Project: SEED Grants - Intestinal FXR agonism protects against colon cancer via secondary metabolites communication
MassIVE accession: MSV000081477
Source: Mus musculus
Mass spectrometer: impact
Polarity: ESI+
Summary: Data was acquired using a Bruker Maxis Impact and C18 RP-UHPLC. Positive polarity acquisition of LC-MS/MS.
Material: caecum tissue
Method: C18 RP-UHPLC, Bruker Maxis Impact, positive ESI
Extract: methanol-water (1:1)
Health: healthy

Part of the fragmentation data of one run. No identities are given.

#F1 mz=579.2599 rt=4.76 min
579.2613,100 537.2427,10 577.2785,9 551.2535,5 538.2539,5 561.2396,5 283.1407,5 135.0764,4 167.0222,4 491.1790,4 455.3081,4 519.3287,4 171.1133,4 210.0743,4 564.2452,4 436.2274,3 576.3289,3 173.1354,3 256.1157,3 441.1991,3 577.3421,3 187.1147,3 233.1649,3 344.1400,3 264.1636,3 343.6863,3 435.2929,3 265.1539,3

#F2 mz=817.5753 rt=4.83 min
355.2600,100 373.2704,50 356.2636,27 374.2742,12 337.2502,11 159.1151,5

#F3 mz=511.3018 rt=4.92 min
511.3040,100 277.2029,5 259.1842,4 170.0815,4 219.0775,4 161.1327,4 184.0697,4 147.0796,3 375.1075,3 135.0444,3 137.1303,3 509.2967,3 223.1510,3 245.0400,3 146.0304,3 260.0972,3 287.1833,3 173.1322,3 265.0908,3 221.1607,3 225.1149,3 395.2014,3 371.2413,3 264.1299,3 147.1194,3 116.0630,3 168.0610,3 480.2527,3

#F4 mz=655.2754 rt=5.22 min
655.2759,100 635.3471,8 622.0218,8 129.0992,7 404.2111,7 465.2630,7 409.1610,6 619.3002,6 110.0693,6 355.2692,6 219.1740,6 421.3364,6 601.3313,6 335.1829,6 399.1821,6 536.3000,5 195.0884,5 620.3335,5 86.0986,5 276.9999,5 473.2925,5 525.2676,5 333.0426,5 177.0522,5 179.0807,5 287.0996,5 215.1306,5 256.1018,5

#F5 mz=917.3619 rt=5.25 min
409.1626,100 917.3625,82 410.1598,42 411.1665,19 915.3490,13 129.1047,13 136.0744,12 533.2811,11 207.1153,10 186.0886,9 183.1460,9 215.1387,9 387.1780,9 700.5014,8 750.4003,8 529.3554,8 406.1465,8 643.2487,8 427.1687,8 186.1225,8 388.1591,8 475.2149,8 903.4082,8 355.2117,8 173.1235,8 663.0970,8 511.2991,7 541.2381,7

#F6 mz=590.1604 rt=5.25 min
590.1619,100 180.1014,62 531.1478,51 303.1691,25 532.1490,16 343.1638,9 468.2509,8 344.1737,7 588.1676,5 529.1502,5 472.1386,4 124.0767,3

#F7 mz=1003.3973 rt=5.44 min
1003.3995,100 1001.3961,11 690.3531,7 689.3405,6 136.0745,6 231.0921,5 201.1275,5 201.0807,4 441.3707,4 694.3488,4 227.0646,4 455.3051,4 221.1340,4 917.2328,4 258.1056,4 111.0930,4 159.0910,3 841.6945,3 513.3681,3 174.0505,3 913.4760,3 186.0783,3 102.0555,3 443.2328,3 945.1086,3 373.1844,3 515.2688,3 516.1304,3

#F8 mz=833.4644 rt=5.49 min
833.4657,100 205.0708,3 110.0699,2 447.3139,2 421.3455,2 84.0436,2 129.1007,2 830.9543,2 830.4601,2 201.1223,2 443.2859,1 258.1431,1 159.1112,1 342.2063,1 127.0377,1 211.1418,1 169.0502,1 339.7116,1 399.1719,1 381.2080,1 767.3985,1 831.4501,1 257.1310,1 159.0751,1 593.2666,1 453.1736,1 316.1860,1 680.3666,1

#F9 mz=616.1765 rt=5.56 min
616.1759,100 557.1625,49 558.1655,15 614.1782,5 555.1666,5 559.1696,3

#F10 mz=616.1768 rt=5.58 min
616.1754,100 557.1625,48 558.1662,19 614.1806,6 559.1717,4 555.1648,3 498.1529,2

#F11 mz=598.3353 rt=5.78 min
162.0546,100 208.0606,80 355.2655,43 190.0464,38 356.2646,17 163.0610,14 209.0687,14 146.0591,10 185.1332,10 173.1307,8 545.3027,8 595.2753,7 164.0603,7 465.2503,7 241.1626,7 319.2446,7 177.1209,6 410.1643,6 524.2507,6 507.2700,6 180.1020,6 414.2319,6 247.1712,6 210.0650,6 227.1394,6 93.0710,6 197.1880,6 192.0611,6

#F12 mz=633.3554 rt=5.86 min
633.3574,100 130.0872,28 144.1014,26 164.0370,19 274.1093,19 147.1213,13 631.3722,11 129.0713,11 148.1037,10 410.2201,10 149.1270,10 411.2410,9 163.1091,9 241.0216,9 575.2646,9 276.1752,8 118.0330,8 157.1036,8 141.0662,8 359.2540,8 571.2659,8 285.9298,8 162.0301,8 233.1102,8 556.0905,8 217.2023,8 472.3357,8 104.1077,8

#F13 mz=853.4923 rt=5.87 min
187.0589,100 247.0816,91 127.0383,83 457.3680,39 169.0488,37 439.3593,32 421.3382,29 229.0690,22 201.1239,20 129.1016,17 458.3743,16 440.3601,15 109.0308,15 189.1628,14 120.0808,14 188.0619,14 203.1796,12 175.1510,11 403.3339,11 233.1897,11 215.1375,10 341.1392,10 97.0250,10 110.0695,10 398.2158,10 363.2970,10 103.0394,9 248.0819,9

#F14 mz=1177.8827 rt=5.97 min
357.2783,100 358.2819,25 375.2886,15 785.5908,12 339.2679,6 786.5939,6

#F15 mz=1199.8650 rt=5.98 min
415.2814,100 416.2848,26 433.2919,25 807.5726,18 808.5766,9 434.2954,6

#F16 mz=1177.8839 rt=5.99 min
357.2787,100 358.2823,22 375.2889,15 785.5893,8 339.2671,5

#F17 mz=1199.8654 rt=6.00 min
415.2816,100 433.2924,30 416.2844,27 807.5728,13 413.2674,7 434.2966,7 808.5778,6 417.2890,4

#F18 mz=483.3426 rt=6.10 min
483.3434,100 299.2571,51 184.0738,27 300.2597,10 481.3271,6 173.0185,5 312.2517,4 308.2829,4 95.0873,2 123.1161,2 109.1001,2

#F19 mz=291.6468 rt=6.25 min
184.0729,100 124.9998,52 216.9782,50 190.9639,31 240.0977,27 180.9572,26 198.9676,24 104.1050,13 162.9447,11 149.0125,10 98.9810,10 91.0557,10 172.9526,9 201.0453,9 217.0844,9 246.9885,9 279.0973,9 163.0154,8 281.1090,8 106.0748,8 181.0241,8 109.0999,8 183.0286,8 166.0662,7 220.1763,7 228.9775,7 154.9419,7 159.0344,7

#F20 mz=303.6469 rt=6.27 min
184.0729,100 124.9986,90 216.9789,48 240.0989,45 190.9620,45 104.1050,28 136.9314,23 198.9716,19 228.9741,16 162.9453,16 112.9912,14 234.9877,14 192.9573,14 218.9916,14 154.9383,14 197.0456,13 209.0523,12 149.0134,12 246.9919,12 104.9996,11 220.0031,11 187.0253,11 145.0984,11 172.9570,10 191.0332,10 249.0782,10 164.9987,10 227.0947,9

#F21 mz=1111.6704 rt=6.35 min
568.3373,100 544.3373,98 184.0736,64 545.3433,54 104.1057,45 569.3442,23 1111.6685,20 590.3212,19 550.3384,17 567.3293,12 644.0144,12 570.3420,12 566.3308,12 526.3469,11 751.3750,10 546.3451,8 495.3435,8 542.3153,7 356.1270,7 483.2464,7 492.2658,6 851.9642,6 598.2697,6 834.4314,6 1053.3844,6 136.0746,6 1033.8623,6 140.0677,6

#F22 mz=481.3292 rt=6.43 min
481.3261,100 479.3146,15 184.0722,8 109.0312,3 125.0009,3 121.1003,3 163.0161,2 189.1278,2 279.7530,2 243.0530,2 271.2365,2 310.0993,2 245.1177,2 132.0311,2 217.1565,2 205.1606,2 366.1667,2 203.1754,2 312.2636,2 177.9908,2 212.8779,2 245.0722,2 237.2216,2 352.1646,2 226.9988,2 277.1380,2 385.2081,2 273.9505,2

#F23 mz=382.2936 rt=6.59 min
382.2946,100 149.1278,11 331.2131,7 165.9801,6 159.1107,5 341.1919,5 332.2646,5 147.0797,5 177.1291,4 119.0877,4 322.9124,4 203.0417,4 286.8645,4 120.0537,4 228.9098,4 364.2981,3 95.0835,3 259.0686,3 284.8041,3

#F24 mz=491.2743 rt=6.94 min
251.0285,100 491.2758,85 176.9912,71 195.0022,57 399.2263,29 417.2399,16 220.0056,13 337.2673,10 400.2328,9 377.1859,8 190.9602,8 107.0848,7 326.9514,7 155.0105,7 248.0216,6 210.0792,5 302.0753,5 108.1116,5 195.1378,5 278.1054,5 205.1028,5 415.2153,5 229.0114,5 337.4121,5 399.1861,5 291.1760,5 135.9631,4 233.1940,4

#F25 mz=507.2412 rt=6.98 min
451.2133,100 190.9617,26 452.2198,24 507.2430,22 467.3429,19 433.2056,17 246.9868,15 228.9756,15 415.1882,13 172.9505,13 469.2207,12 210.9675,9 136.9326,8 184.0702,8 395.1794,7 173.1334,7 154.9445,7 149.0136,7 192.9613,6 337.2668,6 192.0494,5 434.2014,5 387.8179,5 416.1965,5 315.2164,4 229.9436,4 470.2228,4 491.2574,4

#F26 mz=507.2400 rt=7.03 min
451.2144,100 190.9614,50 433.1997,31 469.2231,27 228.9775,26 172.9508,26 415.1937,24 434.2054,21 154.9419,21 507.2397,20 452.2175,19 208.9711,12 184.0784,12 149.0102,10 104.1036,10 337.2753,9 105.1119,9 451.4052,8 210.9710,8 135.0797,8 246.9936,8 486.3578,7 313.0909,7 136.9272,7 467.3621,7 451.3632,7 183.9479,7 186.1084,7

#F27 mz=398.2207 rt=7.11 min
355.1933,100 189.0086,88 203.0224,80 185.0109,76 215.0560,46 174.9916,45 337.1788,42 170.9960,40 335.1660,36 181.0511,32 191.0044,28 195.0662,25 333.1502,24 271.0826,23 357.2297,22 353.1776,22 176.9853,22 130.9977,21 201.0430,21 165.0211,21 338.1830,21 217.0350,20 284.0889,20 205.0147,19 173.0030,19 339.2148,19 199.0266,19 158.9959,18

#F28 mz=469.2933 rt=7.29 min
155.0104,100 467.3488,40 98.9849,19 229.0491,11 149.1319,9 203.1801,7 176.1532,6 123.1128,6 409.3532,5 466.3959,5 215.1843,5 116.9968,5 201.1633,5 138.1060,4 204.1543,4 125.0003,4 214.1235,4 189.1209,4 411.3547,4 176.0347,4 156.0144,4

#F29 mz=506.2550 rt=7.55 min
105.0700,100 249.1112,39 106.0723,10 119.0496,10 465.3366,7 250.1167,6 111.0445,6 121.0653,5 83.0513,4

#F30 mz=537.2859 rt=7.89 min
537.2860,100 509.2928,29 510.2956,13 521.2533,13 522.2742,8 463.2430,7 435.2517,7 437.2686,6 449.2333,4 422.2519,4 238.0735,3 315.1689,3 230.1533,3 524.2802,3 199.1494,3 383.7778,3 440.7253,3 408.2743,3 436.2848,3 351.2241,3 438.2688,3 267.0733,3 521.7546,3 188.0830,3 267.9288,3 172.0341,3 269.3214,2 420.1963,2

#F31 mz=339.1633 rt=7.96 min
174.9903,100 189.0052,97 140.9844,78 170.9948,74 185.0110,73 337.2036,73 151.0039,60 130.9993,51 191.0015,44 161.0106,41 199.0266,40 187.0069,39 154.9976,37 203.0202,37 176.9871,35 319.1942,35 166.9996,34 157.0139,34 143.0000,34 158.9945,33 142.9795,27 172.9897,27 149.0090,27 169.0188,26 182.9936,25 153.0195,23 175.0261,23 163.0044,21

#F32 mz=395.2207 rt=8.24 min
174.9911,100 189.0055,90 148.9621,46 177.0044,46 173.0080,42 116.9705,32 191.0025,29 176.9879,27 170.9933,26 116.9820,25 199.0271,24 158.9964,21 130.9983,21 156.9821,19 157.0152,19 145.0177,17 190.0112,16 185.0479,14 213.0397,14 150.9568,14 185.0096,14 181.0524,14 209.0817,14 167.0381,13 203.0261,13 183.0490,13 140.9831,12 349.1909,12

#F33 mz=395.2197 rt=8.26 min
174.9896,100 189.0059,66 177.0075,33 176.9881,23 173.0086,21 170.9953,21 203.0195,20 185.0122,20 116.9706,19 148.9598,18 142.9989,18 158.9949,17 191.0008,17 199.0239,15 157.0162,15 156.9779,14 181.0491,12 327.1631,11 150.9601,11 191.0207,11 171.0308,10 347.1929,10 367.1962,10 149.0085,9 165.0220,9 116.9889,9 186.0121,9 140.9817,8

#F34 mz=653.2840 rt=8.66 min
597.2185,100 409.0706,70 541.1576,54 653.2825,50 353.0003,31 598.2245,27 542.1604,24 329.1015,20 99.0261,19 273.0341,17 599.2255,13 485.0938,11 178.9932,8 543.1549,8 410.0792,8 354.0093,7 447.7197,6 167.0030,6 597.3647,6 640.6645,6 391.7435,5 161.0888,5 173.0397,5 231.9766,5 225.1083,5 222.9708,5 175.0138,5 281.0042,5

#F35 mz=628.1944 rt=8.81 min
355.0695,100 299.0619,78 285.0101,46 225.0432,44 356.0743,41 223.0651,41 359.0257,40 281.0518,21 300.0648,20 371.0999,19 226.0524,17 167.0555,15 373.0837,15 357.0710,15 287.0058,12 341.0211,11 445.1153,11 227.0239,10 429.0888,10 266.9973,9 372.0978,9 286.0125,8 282.0451,8 304.0108,8 301.0627,7 268.9893,7 224.0600,7 361.0264,7

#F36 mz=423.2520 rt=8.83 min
174.9889,100 189.0055,73 177.0048,41 170.9949,39 203.0230,26 395.2314,24 191.0190,23 167.0365,23 191.0061,22 195.0672,21 185.0123,18 161.0124,17 172.9910,17 377.2184,17 199.0252,16 150.9550,16 173.0087,14 145.0154,14 153.0231,14 223.0988,13 217.0355,12 205.0186,12 131.0009,12 148.9601,12 163.0258,11 157.0160,11 159.0303,11 158.9850,10

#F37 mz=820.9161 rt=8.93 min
175.1333,100 117.0903,92 447.3009,70 233.1759,69 795.5459,48 525.3545,44 389.2556,42 641.4288,41 409.2654,40 554.3801,39 563.3785,38 679.4702,37 505.3365,37 621.4138,37 737.5038,35 496.3192,34 371.2459,32 215.1488,32 583.4004,32 331.2105,30 438.2901,30 796.5529,29 467.3147,28 622.4174,28 506.3360,26 313.1984,25 101.0967,23 612.4086,23

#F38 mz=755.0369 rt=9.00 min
389.2518,100 447.2955,83 563.3700,64 621.4284,55 175.1338,52 157.1244,51 117.0923,51 738.4943,45 115.0730,44 371.2326,44 679.4659,42 607.4239,36 349.2612,35 737.5037,33 505.3304,32 291.2150,32 649.4573,30 511.3356,28 506.3470,27 709.4170,26 310.0811,26 156.0969,25 331.2062,25 461.9263,25 273.1633,25 234.1709,25 390.2529,24 251.0457,23

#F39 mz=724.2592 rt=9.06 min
683.2338,100 685.2318,51 684.2355,38 686.2327,14 667.2043,6

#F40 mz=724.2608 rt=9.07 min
683.2360,100 685.2334,38 684.2325,24 686.2354,7 667.2130,5

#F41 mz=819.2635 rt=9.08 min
175.1329,100 447.2927,82 505.3345,66 233.1745,65 679.4612,61 117.0891,56 737.5129,51 795.5536,46 621.4182,46 563.3747,44 389.2533,43 409.2699,36 496.3252,36 583.3893,35 467.3089,33 157.1243,28 525.8512,28 506.3353,27 371.2412,27 291.2186,27 331.2109,26 554.3747,24 429.2824,23 503.3172,23 496.8361,22 612.4202,22 738.5092,21 448.2953,20

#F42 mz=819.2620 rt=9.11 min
447.2923,100 679.4573,95 795.5439,94 117.0913,91 563.3787,88 175.1309,86 737.4985,77 233.1765,77 505.3326,73 389.2523,70 371.2413,66 409.2673,65 157.1243,59 438.2880,59 621.4240,51 622.4288,51 496.3271,46 525.3550,46 467.3104,42 554.3754,41 496.8318,40 115.0776,39 796.5506,36 409.7664,34 380.2448,33 390.2559,32 173.1147,31 680.4677,31

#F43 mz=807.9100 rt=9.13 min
117.0909,100 175.1308,98 233.1753,76 115.0730,48 157.1203,41 621.4103,29 563.3783,29 291.2167,27 389.2583,27 447.2932,26 87.0447,24 505.3442,23 234.1785,22 166.1275,20 251.1877,15 173.1179,15 371.2453,15 176.1394,14 313.1960,14 797.5378,12 737.4918,12 483.3601,12 781.5283,12 349.2568,12 767.5325,11 504.3195,11 795.5458,10 429.2826,10

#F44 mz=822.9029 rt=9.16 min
822.9015,100 447.2914,35 467.3135,27 505.3397,26 233.1758,25 389.2469,24 117.0907,23 496.3319,23 795.5447,21 583.3947,19 737.5009,19 554.3714,19 679.4625,19 525.3550,18 438.2870,18 621.4156,15 175.1332,14 371.2381,13 157.1216,13 496.8315,12 641.4346,12 670.4731,12 115.0775,12 438.7895,11 380.2440,11 612.4164,10 118.0933,10 680.4689,10

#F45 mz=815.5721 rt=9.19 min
505.3354,100 447.2949,95 175.1326,70 233.1743,68 679.4568,60 117.0893,58 621.4193,54 563.3804,48 737.5074,44 795.5385,41 389.2528,37 448.2943,35 157.1208,35 331.2073,33 234.1796,32 467.3026,32 641.4344,31 564.3803,30 496.3215,28 438.2884,27 291.2156,27 506.3440,25 796.5493,25 583.8991,24 680.4631,22 409.2662,21 161.1183,21 186.1231,21

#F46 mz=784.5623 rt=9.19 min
389.2514,100 447.3005,77 233.1753,75 505.3409,62 737.5052,59 117.0886,57 175.1324,55 448.3017,52 115.0770,49 679.4525,40 313.2065,33 563.3682,33 419.2664,27 739.5524,26 407.3060,25 506.3364,25 637.4196,25 99.0826,24 621.4250,24 169.0487,22 186.1174,22 623.4263,22 557.3513,21 331.2177,21 540.3542,20 185.1165,19 441.2834,19 767.5079,19

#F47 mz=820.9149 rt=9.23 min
447.2927,100 389.2505,66 175.1327,66 621.4182,60 795.5420,57 505.3384,56 117.0909,53 737.4998,52 525.3480,49 679.4619,46 563.3803,46 496.3314,45 554.3746,43 409.2652,41 233.1746,41 467.3103,40 438.2885,36 371.2417,30 467.8107,30 525.8515,28 380.2450,27 796.5403,25 291.2188,24 496.8296,23 115.0745,23 564.3735,22 612.4169,22 215.1457,21

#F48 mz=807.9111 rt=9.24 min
175.1340,100 117.0914,90 233.1734,64 157.1216,46 291.2180,40 389.2530,37 115.0752,34 737.5027,32 108.0854,29 447.2978,28 621.4161,27 231.1575,25 563.3815,22 505.3430,21 491.3227,20 795.5418,19 309.2313,18 159.1371,18 255.1624,18 87.0450,17 723.5045,15 234.1705,14 284.8119,14 680.4692,14 99.0851,14 679.4543,13 549.3633,13 380.2470,12

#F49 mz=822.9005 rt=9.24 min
822.8974,100 525.3510,36 447.2925,33 505.3380,26 389.2514,26 612.4138,24 563.3810,20 737.5045,20 621.4161,19 583.3941,19 679.4573,18 795.5474,17 175.1319,17 409.2679,16 438.2899,16 233.1749,15 117.0906,14 583.8914,12 496.8286,12 680.4655,12 255.1573,11 371.2413,10 496.3380,10 409.7625,10 554.3787,10 467.3070,9 525.8564,9 99.0812,9

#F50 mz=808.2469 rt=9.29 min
175.1328,100 117.0904,85 233.1731,59 115.0743,50 621.4207,36 389.2519,34 679.4620,30 157.1209,28 447.2924,25 505.3366,19 563.3824,19 723.4896,18 99.0796,17 101.0979,17 737.5059,16 407.3011,14 445.2753,13 108.0855,13 159.1362,12 738.5038,12 215.1656,12 349.2622,12 795.5486,12 191.1320,12 186.1268,12 665.4444,11 549.3658,11 291.2116,11

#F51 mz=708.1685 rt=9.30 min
708.1696,100 175.1338,25 223.0639,21 356.0762,17 301.0554,15 357.0659,13 355.0726,12 358.0737,12 273.2072,12 343.0136,12 410.2865,11 626.9536,11 490.3199,11 233.1709,10 305.0171,10 360.0346,10 612.4131,10 361.0214,10 566.3267,9 132.0544,9 599.3992,9 607.4005,9 447.2968,9 686.1906,9 225.0393,9 706.4653,8 613.9310,8 300.0639,8
